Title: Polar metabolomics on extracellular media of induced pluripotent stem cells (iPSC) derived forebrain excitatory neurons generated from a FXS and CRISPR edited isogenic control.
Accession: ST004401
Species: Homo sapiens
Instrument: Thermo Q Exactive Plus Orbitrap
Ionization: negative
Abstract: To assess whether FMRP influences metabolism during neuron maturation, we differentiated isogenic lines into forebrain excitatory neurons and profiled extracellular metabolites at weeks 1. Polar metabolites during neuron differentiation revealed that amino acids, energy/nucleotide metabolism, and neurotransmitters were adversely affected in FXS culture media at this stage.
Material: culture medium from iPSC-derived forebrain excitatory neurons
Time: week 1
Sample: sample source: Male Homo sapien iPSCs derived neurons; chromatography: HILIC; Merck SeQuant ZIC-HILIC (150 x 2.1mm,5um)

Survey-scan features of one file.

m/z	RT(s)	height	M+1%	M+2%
110.071	611	4.2e4	-	-
211.097	611	4.1e4	-	-
227.105	611	3.9e4	-	-
192.066	611	3.2e4	-	-
335.158	612	1.4e5	-	-
118.950	612	4.5e4	-	-
185.046	614	6.9e4	-	-
172.051	614	6.3e4	-	-
182.046	614	6.1e4	-	-
186.067	614	4.7e4	-	-
187.073	614	4.2e4	-	-
119.035	614	4.0e4	-	-
219.088	614	3.8e4	-	-
293.136	614	3.4e4	-	-
72.008	614	3.4e4	-	-
215.068	614	3.3e4	-	-
167.107	614	3.3e4	-	-
217.084	614	3.3e4	-	-
107.024	615	2.6e5	-	-
110.035	615	1.9e5	-	-
307.151	615	1.7e5	15	-
116.024	615	1.4e5	-	-
117.020	615	1.2e5	-	-
251.097	615	1.0e5	-	-
150.030	615	1.0e5	-	-
174.067	615	9.4e4	-	-
166.061	615	9.2e4	-	-
138.030	615	8.5e4	-	-
160.062	615	8.4e4	-	-
135.067	615	8.1e4	-	-
178.061	615	7.1e4	-	-
107.037	615	6.9e4	-	-
140.045	615	6.1e4	-	-
151.062	615	5.7e4	-	-
177.041	615	5.6e4	-	-
170.046	615	4.4e4	-	-
180.077	615	3.9e4	-	-
192.077	615	3.9e4	-	-
158.054	615	3.8e4	-	-
144.019	615	3.7e4	-	-
